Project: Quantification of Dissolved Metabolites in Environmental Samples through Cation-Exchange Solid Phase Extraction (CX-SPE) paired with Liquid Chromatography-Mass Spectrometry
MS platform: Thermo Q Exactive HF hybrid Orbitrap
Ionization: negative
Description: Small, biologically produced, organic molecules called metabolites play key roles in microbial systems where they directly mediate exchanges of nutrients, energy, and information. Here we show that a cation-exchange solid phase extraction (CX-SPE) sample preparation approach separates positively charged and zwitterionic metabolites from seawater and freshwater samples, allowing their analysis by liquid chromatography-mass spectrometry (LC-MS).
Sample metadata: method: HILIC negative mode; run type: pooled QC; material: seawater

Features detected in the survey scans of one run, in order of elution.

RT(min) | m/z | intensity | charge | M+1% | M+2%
14.44 | 446.945 | 4.6e4 | - | - | -
14.44 | 384.899 | 4.5e4 | - | - | -
14.46 | 79.956 | 2.7e5 | - | - | -
14.46 | 328.934 | 2.0e5 | - | - | -
14.46 | 95.013 | 1.4e5 | - | - | -
14.46 | 158.975 | 8.0e4 | - | - | -
14.46 | 285.965 | 6.9e4 | - | - | -
14.47 | 262.961 | 2.8e5 | - | - | -
14.47 | 171.983 | 2.2e5 | - | - | -
14.47 | 93.034 | 2.0e5 | - | - | -
14.47 | 424.963 | 1.3e5 | - | - | -
14.47 | 452.930 | 1.0e5 | - | - | -
14.47 | 320.936 | 6.0e4 | - | - | -
14.47 | 135.019 | 4.7e4 | - | - | -
14.47 | 227.528 | 4.4e4 | - | - | -
14.47 | 344.907 | 4.1e4 | - | - | -
14.47 | 364.901 | 4.0e4 | - | - | -
14.49 | 110.939 | 8.4e4 | - | - | -
14.49 | 220.976 | 7.6e4 | - | - | -
14.49 | 312.965 | 5.8e4 | - | - | -
14.49 | 258.946 | 4.1e4 | - | - | -
14.50 | 69.008 | 1.1e5 | - | - | -
14.52 | 132.039 | 4.0e4 | - | - | -
14.54 | 182.009 | 6.6e4 | - | - | -
14.54 | 199.074 | 5.5e4 | - | - | -
14.59 | 136.942 | 1.2e5 | - | - | -
14.59 | 256.927 | 4.5e4 | - | - | -
14.59 | 220.084 | 3.8e4 | - | - | -
14.60 | 212.134 | 4.4e4 | - | - | -
14.60 | 310.879 | 3.9e4 | - | - | -
14.62 | 229.085 | 5.0e4 | - | - | -
14.62 | 95.975 | 4.5e4 | - | - | -
14.62 | 61.005 | 3.9e4 | - | - | -
14.62 | 224.094 | 3.8e4 | - | - | -
14.64 | 186.988 | 5.4e4 | - | - | -
14.64 | 216.934 | 5.1e4 | - | - | -
14.65 | 125.899 | 7.8e4 | - | - | -
14.65 | 232.084 | 4.5e4 | - | - | -
14.67 | 98.035 | 8.0e4 | - | - | -
14.67 | 330.872 | 6.9e4 | - | - | -
14.69 | 264.900 | 1.3e5 | - | - | -
14.69 | 198.954 | 6.6e4 | - | - | -
14.70 | 61.996 | 2.3e5 | - | - | -
14.70 | 224.907 | 2.2e5 | - | - | -
14.70 | 370.864 | 4.3e4 | - | - | -
14.70 | 307.987 | 4.1e4 | - | - | -
14.72 | 200.965 | 6.5e4 | - | - | -
14.73 | 210.972 | 2.7e5 | - | - | -
14.73 | 204.497 | 1.4e5 | 2 | 27 | -
14.73 | 287.954 | 9.9e4 | - | - | -
14.73 | 138.030 | 9.2e4 | - | - | -
14.73 | 190.965 | 5.2e4 | - | - | -
14.75 | 243.088 | 6.4e4 | - | - | -
14.75 | 212.132 | 5.0e4 | - | - | -
14.75 | 150.962 | 4.7e4 | - | - | -
14.75 | 176.057 | 4.6e4 | - | - | -
14.77 | 149.046 | 2.2e5 | - | - | -
14.77 | 262.954 | 1.4e5 | - | - | -
14.77 | 117.020 | 8.9e4 | - | - | -
14.77 | 160.062 | 8.0e4 | - | - | -
14.77 | 179.057 | 7.2e4 | - | - | -
14.77 | 209.976 | 6.0e4 | - | - | -
14.77 | 137.046 | 5.6e4 | - | - | -
14.77 | 340.931 | 5.2e4 | - | - | -
14.77 | 162.030 | 4.9e4 | - | - | -
14.77 | 164.065 | 4.7e4 | - | - | -
14.77 | 97.003 | 4.0e4 | - | - | -
14.78 | 110.969 | 9.2e4 | - | - | -
14.78 | 348.917 | 4.4e4 | - | - | -
14.78 | 154.959 | 4.1e4 | - | - | -
14.78 | 286.004 | 4.0e4 | - | - | -
14.80 | 216.981 | 2.0e5 | - | - | -
14.80 | 107.986 | 1.2e5 | - | - | -
14.80 | 61.017 | 1.1e5 | - | - | -
14.80 | 366.928 | 4.9e4 | - | - | -
14.80 | 366.839 | 4.7e4 | - | - | -
14.82 | 260.874 | 1.8e5 | - | - | -
14.82 | 300.866 | 9.3e4 | - | - | -
14.83 | 270.940 | 1.9e5 | - | - | -
14.83 | 478.791 | 8.6e4 | - | - | -
14.83 | 380.824 | 8.5e4 | - | - | -
14.83 | 402.806 | 6.3e4 | - | - | -
14.83 | 689.089 | 5.3e4 | - | - | -
14.83 | 269.943 | 4.5e4 | - | - | -
14.83 | 160.070 | 4.2e4 | - | - | -
14.85 | 226.003 | 7.3e4 | - | - | -
14.85 | 576.759 | 6.8e4 | - | - | -
14.87 | 270.926 | 1.7e5 | - | - | -
14.87 | 456.809 | 1.2e5 | - | - | -
14.87 | 203.057 | 6.0e4 | - | - | -
14.88 | 61.002 | 2.1e5 | - | - | -
14.88 | 181.328 | 1.2e5 | - | - | -
14.88 | 139.969 | 7.4e4 | - | - | -
14.88 | 254.912 | 6.1e4 | - | - | -
14.88 | 344.041 | 5.6e4 | - | - | -
14.90 | 61.027 | 8.7e4 | - | - | -
14.90 | 95.983 | 6.8e4 | - | - | -
14.90 | 768.851 | 6.0e4 | - | - | -
14.90 | 120.945 | 4.6e4 | - | - | -
14.91 | 409.002 | 2.5e5 | - | - | -
14.91 | 95.951 | 2.2e5 | - | - | -
14.91 | 96.984 | 1.5e5 | - | - | -
14.91 | 528.951 | 1.4e5 | - | - | -
14.91 | 314.878 | 1.3e5 | - | - | -
14.91 | 684.973 | 1.2e5 | - | - | -
14.91 | 96.909 | 6.8e4 | - | - | -
14.91 | 156.939 | 6.0e4 | - | - | -
14.91 | 356.889 | 5.9e4 | - | - | -
14.91 | 96.870 | 5.1e4 | - | - | -
14.91 | 434.827 | 4.2e4 | - | - | -
14.93 | 308.049 | 2.2e5 | - | - | -
14.93 | 236.938 | 2.0e5 | - | - | -
14.93 | 120.937 | 1.7e5 | - | - | -
14.93 | 114.935 | 1.4e5 | - | - | -
14.93 | 254.895 | 1.1e5 | - | - | -
14.93 | 648.901 | 1.0e5 | - | - | -
14.93 | 61.036 | 9.9e4 | - | - | -
14.93 | 180.942 | 9.1e4 | - | - | -
14.93 | 339.905 | 8.1e4 | - | - | -
14.93 | 283.629 | 5.9e4 | - | - | -
14.93 | 100.959 | 5.6e4 | - | - | -
14.93 | 406.016 | 5.1e4 | - | - | -
14.93 | 198.919 | 4.8e4 | - | - | -
14.94 | 218.905 | 1.5e5 | - | - | -
14.94 | 176.917 | 1.3e5 | - | - | -
14.94 | 134.915 | 1.2e5 | - | - | -
14.94 | 81.952 | 1.0e5 | - | - | -
14.94 | 227.528 | 7.6e4 | - | - | -
14.94 | 236.884 | 7.0e4 | - | - | -
14.94 | 296.922 | 5.2e4 | - | - | -
14.94 | 804.922 | 4.6e4 | - | - | -
14.96 | 61.115 | 2.8e5 | - | - | -
14.96 | 97.206 | 1.5e5 | - | - | -
14.96 | 96.713 | 1.4e5 | - | - | -
14.96 | 176.933 | 8.8e4 | - | - | -
14.96 | 152.917 | 8.5e4 | - | - | -
14.96 | 88.003 | 7.2e4 | - | - | -
14.96 | 157.012 | 7.2e4 | - | - | -
14.96 | 227.525 | 7.1e4 | - | - | -
14.96 | 232.884 | 5.3e4 | - | - | -
14.98 | 141.001 | 1.2e5 | - | - | -
14.98 | 117.019 | 1.1e5 | - | - | -
14.98 | 210.992 | 1.1e5 | - | - | -
14.98 | 180.981 | 6.7e4 | - | - | -
14.99 | 138.984 | 8.8e4 | - | - | -
14.99 | 175.937 | 7.3e4 | - | - | -
14.99 | 212.018 | 6.2e4 | - | - | -
14.99 | 135.039 | 4.5e4 | - | - | -
15.01 | 336.860 | 2.7e5 | - | - | -
15.01 | 288.951 | 1.3e5 | - | - | -
15.01 | 218.944 | 1.2e5 | - | - | -
15.01 | 492.880 | 1.0e5 | - | - | -
15.01 | 254.912 | 9.8e4 | - | - | -
15.01 | 215.997 | 8.1e4 | - | - | -
15.01 | 612.830 | 6.6e4 | - | - | -
15.01 | 196.976 | 6.2e4 | - | - | -
15.01 | 215.010 | 4.8e4 | - | - | -
15.01 | 251.106 | 3.8e4 | - | - | -
15.02 | 86.024 | 3.3e5 | - | - | -
15.02 | 65.997 | 2.7e5 | - | - | -
15.02 | 111.055 | 2.3e5 | - | - | -
15.02 | 191.020 | 1.5e5 | - | - | -
15.02 | 358.842 | 1.3e5 | - | - | -
15.02 | 165.078 | 1.1e5 | - | - | -
15.02 | 225.090 | 1.1e5 | - | - | -
15.02 | 104.024 | 1.0e5 | - | - | -
15.02 | 84.008 | 9.8e4 | - | - | -
15.02 | 253.915 | 9.3e4 | - | - | -
15.02 | 132.020 | 8.9e4 | - | - | -
15.02 | 270.940 | 7.8e4 | - | - | -
15.02 | 348.904 | 7.7e4 | - | - | -
15.02 | 184.007 | 7.7e4 | - | - | -
15.02 | 170.997 | 7.3e4 | - | - | -
15.02 | 137.046 | 7.1e4 | - | - | -
15.02 | 576.758 | 5.8e4 | - | - | -
15.02 | 206.163 | 4.8e4 | - | - | -
15.02 | 223.074 | 4.7e4 | - | - | -
15.02 | 97.003 | 4.7e4 | - | - | -
15.02 | 182.047 | 4.6e4 | - | - | -
15.02 | 140.071 | 3.8e4 | - | - | -
15.04 | 230.997 | 2.5e5 | - | - | -
15.04 | 203.056 | 1.2e5 | - | - | -
15.04 | 185.083 | 1.0e5 | - | - | -
15.04 | 164.082 | 9.4e4 | - | - | -
15.04 | 210.972 | 7.4e4 | - | - | -
15.04 | 212.132 | 6.3e4 | - | - | -
15.04 | 478.791 | 6.0e4 | - | - | -
15.04 | 132.029 | 5.5e4 | - | - | -
15.04 | 185.999 | 5.3e4 | - | - | -
15.06 | 238.892 | 2.5e5 | - | - | -
15.06 | 133.040 | 1.8e5 | - | - | -
15.06 | 216.089 | 1.5e5 | - | - | -
15.06 | 228.089 | 1.1e5 | - | - | -
15.06 | 183.067 | 1.1e5 | - | - | -
15.06 | 380.824 | 7.7e4 | - | - | -
15.06 | 255.101 | 7.4e4 | - | - | -
15.06 | 147.030 | 6.8e4 | - | - | -
15.06 | 185.046 | 6.0e4 | - | - | -
15.06 | 232.084 | 5.8e4 | - | - | -
15.06 | 158.055 | 5.5e4 | - | - | -
15.06 | 241.085 | 5.1e4 | - | - | -
15.06 | 207.089 | 4.7e4 | - | - | -
15.06 | 500.773 | 4.6e4 | - | - | -
15.06 | 240.089 | 4.3e4 | - | - | -
15.06 | 246.100 | 4.0e4 | - | - | -
15.06 | 176.986 | 3.9e4 | - | - | -
15.07 | 260.874 | 1.9e5 | - | - | -
15.07 | 184.991 | 1.0e5 | - | - | -
15.07 | 402.806 | 6.3e4 | - | - | -
15.09 | 114.994 | 1.2e5 | - | - | -
15.09 | 300.867 | 7.6e4 | - | - | -
15.09 | 95.060 | 5.5e4 | - | - | -
15.11 | 190.965 | 6.8e4 | - | - | -
15.11 | 61.027 | 5.3e4 | - | - | -
15.11 | 148.062 | 4.4e4 | - | - | -
15.11 | 137.071 | 4.3e4 | - | - | -
15.13 | 217.985 | 4.5e4 | - | - | -
15.13 | 187.098 | 3.9e4 | - | - | -
15.14 | 366.839 | 5.1e4 | - | - | -
15.14 | 218.977 | 4.1e4 | - | - | -
15.16 | 280.874 | 4.2e4 | - | - | -
15.19 | 224.907 | 2.5e5 | - | - | -
15.19 | 173.957 | 1.2e5 | - | - | -
15.19 | 235.954 | 5.7e4 | - | - | -
15.21 | 286.913 | 4.6e4 | - | - | -
15.21 | 195.051 | 4.0e4 | - | - | -
15.22 | 108.019 | 2.5e5 | - | - | -
15.22 | 121.040 | 2.4e5 | - | - | -
15.22 | 93.008 | 2.2e5 | - | - | -
15.22 | 264.900 | 1.7e5 | - | - | -
15.22 | 108.056 | 1.3e5 | - | - | -
15.22 | 150.030 | 1.1e5 | - | - | -
15.22 | 76.003 | 9.4e4 | - | - | -
15.22 | 154.062 | 6.6e4 | - | - | -
15.22 | 176.057 | 6.4e4 | - | - | -
15.22 | 211.074 | 6.1e4 | - | - | -
15.22 | 252.101 | 4.4e4 | - | - | -
15.22 | 219.089 | 4.3e4 | - | - | -
15.22 | 176.065 | 4.3e4 | - | - | -
15.22 | 227.523 | 4.1e4 | - | - | -
15.22 | 226.109 | 4.1e4 | - | - | -
15.24 | 330.872 | 9.3e4 | - | - | -
15.24 | 160.062 | 8.4e4 | - | - | -
15.24 | 135.031 | 7.4e4 | - | - | -
15.24 | 115.029 | 6.4e4 | - | - | -
15.24 | 210.932 | 5.9e4 | - | - | -
15.26 | 208.935 | 1.3e5 | - | - | -
15.26 | 350.870 | 3.9e4 | - | - | -
15.29 | 212.018 | 5.7e4 | - | - | -
15.31 | 174.954 | 8.3e4 | - | - | -
15.31 | 61.004 | 4.6e4 | - | - | -
15.33 | 61.010 | 4.9e4 | - | - | -
15.36 | 243.993 | 9.3e4 | - | - | -
15.39 | 229.085 | 4.7e4 | - | - | -
15.41 | 114.935 | 9.6e4 | - | - | -
15.41 | 162.078 | 6.8e4 | - | - | -
15.41 | 61.027 | 5.4e4 | - | - | -
15.41 | 115.014 | 4.0e4 | - | - | -
15.41 | 96.987 | 3.9e4 | - | - | -
15.43 | 239.141 | 4.2e4 | - | - | -
15.43 | 350.870 | 4.0e4 | - | - | -
15.44 | 232.925 | 1.3e5 | - | - | -
15.44 | 370.864 | 7.1e4 | - | - | -
15.44 | 436.836 | 5.7e4 | - | - | -
15.49 | 155.036 | 6.1e4 | - | - | -
15.49 | 272.019 | 5.0e4 | - | - | -
15.49 | 134.864 | 4.9e4 | - | - | -
15.51 | 132.867 | 7.1e4 | - | - | -
15.51 | 92.033 | 5.0e4 | - | - | -
15.52 | 79.029 | 7.0e4 | - | - | -
15.52 | 61.036 | 6.9e4 | - | - | -
15.52 | 117.020 | 5.5e4 | - | - | -
15.52 | 250.037 | 4.2e4 | - | - | -
15.52 | 267.101 | 4.1e4 | - | - | -
15.56 | 189.040 | 1.2e5 | - | - | -
15.56 | 201.089 | 4.0e4 | - | - | -
15.59 | 111.008 | 1.3e5 | - | - | -
15.59 | 166.965 | 5.6e4 | - | - | -
15.61 | 85.028 | 2.3e5 | - | - | -
15.62 | 242.177 | 5.6e4 | - | - | -
15.71 | 146.965 | 3.9e4 | - | - | -
15.72 | 61.998 | 5.8e4 | - | - | -
15.72 | 155.946 | 5.7e4 | - | - | -
15.76 | 61.996 | 2.4e5 | - | - | -
15.76 | 212.132 | 5.1e4 | - | - | -
15.77 | 195.992 | 1.0e5 | - | - | -
15.77 | 104.024 | 7.0e4 | - | - | -
15.77 | 115.014 | 4.3e4 | - | - | -
15.79 | 175.024 | 1.9e5 | - | - | -
15.81 | 177.078 | 2.1e5 | - | - | -
15.81 | 97.040 | 1.7e5 | - | - | -
15.81 | 61.017 | 1.4e5 | - | - | -
15.81 | 176.083 | 6.2e4 | - | - | -
15.81 | 125.899 | 6.2e4 | - | - | -
15.82 | 90.009 | 3.3e5 | - | - | -
15.82 | 114.935 | 8.3e4 | - | - | -
15.82 | 117.020 | 5.6e4 | - | - | -
15.82 | 153.030 | 4.9e4 | - | - | -
15.86 | 162.893 | 1.6e5 | - | - | -
15.86 | 61.002 | 1.1e5 | - | - | -
15.86 | 206.047 | 6.8e4 | - | - | -
15.86 | 164.895 | 6.4e4 | - | - | -
15.87 | 240.871 | 1.1e5 | - | - | -
15.87 | 161.894 | 6.3e4 | - | - | -
15.87 | 242.873 | 6.3e4 | - | - | -
15.89 | 212.131 | 5.6e4 | - | - | -
15.90 | 159.893 | 1.0e5 | - | - | -
15.90 | 339.201 | 4.0e4 | - | - | -
15.94 | 238.871 | 8.9e4 | - | - | -
15.95 | 234.872 | 7.7e4 | - | - | -
15.97 | 156.894 | 9.5e4 | - | - | -
15.97 | 237.872 | 8.4e4 | - | - | -
15.97 | 158.893 | 6.4e4 | - | - | -
15.97 | 236.871 | 6.0e4 | - | - | -
15.99 | 160.892 | 1.1e5 | - | - | -
16.00 | 61.027 | 6.2e4 | - | - | -
16.00 | 239.872 | 5.0e4 | - | - | -
16.04 | 194.940 | 4.2e4 | - | - | -
16.09 | 61.027 | 5.8e4 | - | - | -
16.09 | 138.941 | 4.6e4 | - | - | -
16.10 | 116.982 | 5.0e4 | - | - | -
16.17 | 400.869 | 6.8e4 | - | - | -
16.17 | 212.019 | 5.7e4 | - | - | -
16.17 | 218.068 | 3.8e4 | - | - | -
16.20 | 61.996 | 2.0e5 | - | - | -
16.20 | 212.130 | 4.2e4 | - | - | -
16.24 | 191.020 | 2.5e5 | - | - | -
16.24 | 61.002 | 1.4e5 | - | - | -
16.24 | 161.009 | 1.1e5 | - | - | -
16.24 | 61.017 | 8.8e4 | - | - | -
16.24 | 118.926 | 8.3e4 | - | - | -
16.24 | 212.875 | 4.7e4 | - | - | -
16.25 | 273.884 | 5.9e4 | - | - | -
16.27 | 117.928 | 2.9e5 | 1 | 8 | -
16.27 | 136.891 | 9.2e4 | - | - | -
16.27 | 141.000 | 8.9e4 | - | - | -
16.29 | 134.894 | 2.9e5 | - | - | -
16.29 | 187.098 | 4.6e4 | - | - | -
16.30 | 99.925 | 1.6e5 | - | - | -
16.30 | 192.911 | 7.0e4 | - | - | -
16.30 | 143.915 | 6.9e4 | - | - | -
16.30 | 135.894 | 4.7e4 | - | - | -
16.30 | 139.975 | 4.3e4 | - | - | -
16.32 | 195.906 | 2.1e5 | - | - | -
16.32 | 272.884 | 1.8e5 | - | - | -
16.32 | 114.933 | 1.2e5 | - | - | -
16.32 | 179.057 | 8.0e4 | - | - | -
16.32 | 240.089 | 4.2e4 | - | - | -
16.35 | 94.004 | 8.9e4 | - | - | -
16.35 | 79.029 | 7.0e4 | - | - | -
16.35 | 61.004 | 5.4e4 | - | - | -
16.37 | 119.035 | 4.3e4 | - | - | -
16.37 | 96.987 | 4.3e4 | - | - | -
16.38 | 65.997 | 2.6e5 | - | - | -
16.38 | 119.024 | 1.6e5 | - | - | -
16.38 | 104.024 | 7.8e4 | - | - | -
16.40 | 93.034 | 1.4e5 | - | - | -
16.40 | 196.903 | 6.8e4 | - | - | -
16.40 | 212.016 | 4.3e4 | - | - | -
16.43 | 61.027 | 4.8e4 | - | - | -
16.43 | 155.046 | 4.1e4 | - | - | -
16.47 | 61.005 | 4.2e4 | - | - | -
16.47 | 93.028 | 3.9e4 | - | - | -
16.47 | 112.051 | 3.8e4 | - | - | -
16.48 | 148.062 | 4.5e4 | - | - | -
16.50 | 82.960 | 4.0e4 | - | - | -
16.52 | 116.934 | 6.1e4 | - | - | -
16.52 | 188.094 | 5.6e4 | - | - | -
16.52 | 227.526 | 4.0e4 | - | - | -
16.52 | 135.039 | 3.9e4 | - | - | -
16.52 | 210.932 | 3.8e4 | - | - | -
16.52 | 269.116 | 3.8e4 | - | - | -
16.53 | 212.020 | 5.4e4 | - | - | -
16.53 | 310.879 | 5.4e4 | - | - | -
16.55 | 136.942 | 1.3e5 | - | - | -
16.57 | 139.006 | 6.8e4 | - | - | -
16.58 | 181.052 | 3.9e4 | - | - | -
16.63 | 110.939 | 1.0e5 | - | - | -
16.63 | 168.041 | 4.8e4 | - | - | -
16.67 | 137.940 | 2.2e5 | - | - | -
16.68 | 212.133 | 6.0e4 | - | - | -
16.72 | 182.057 | 3.9e4 | - | - | -
16.73 | 109.941 | 5.9e4 | - | - | -
16.77 | 312.012 | 4.9e4 | - | - | -
16.80 | 214.081 | 1.4e5 | - | - | -
16.80 | 149.035 | 4.7e4 | - | - | -
16.82 | 61.997 | 2.4e5 | - | - | -
16.82 | 117.045 | 5.3e4 | - | - | -
16.82 | 190.062 | 4.4e4 | - | - | -
16.82 | 252.101 | 4.3e4 | - | - | -
16.82 | 123.038 | 4.1e4 | - | - | -
16.82 | 108.032 | 4.0e4 | - | - | -
16.83 | 61.036 | 5.2e4 | - | - | -
16.85 | 61.003 | 9.1e4 | - | - | -
16.85 | 267.101 | 3.9e4 | - | - | -
16.90 | 220.936 | 5.9e4 | - | - | -
16.90 | 131.993 | 4.9e4 | - | - | -
16.91 | 212.133 | 4.6e4 | - | - | -
16.93 | 168.041 | 3.9e4 | - | - | -
16.95 | 61.027 | 4.6e4 | - | - | -
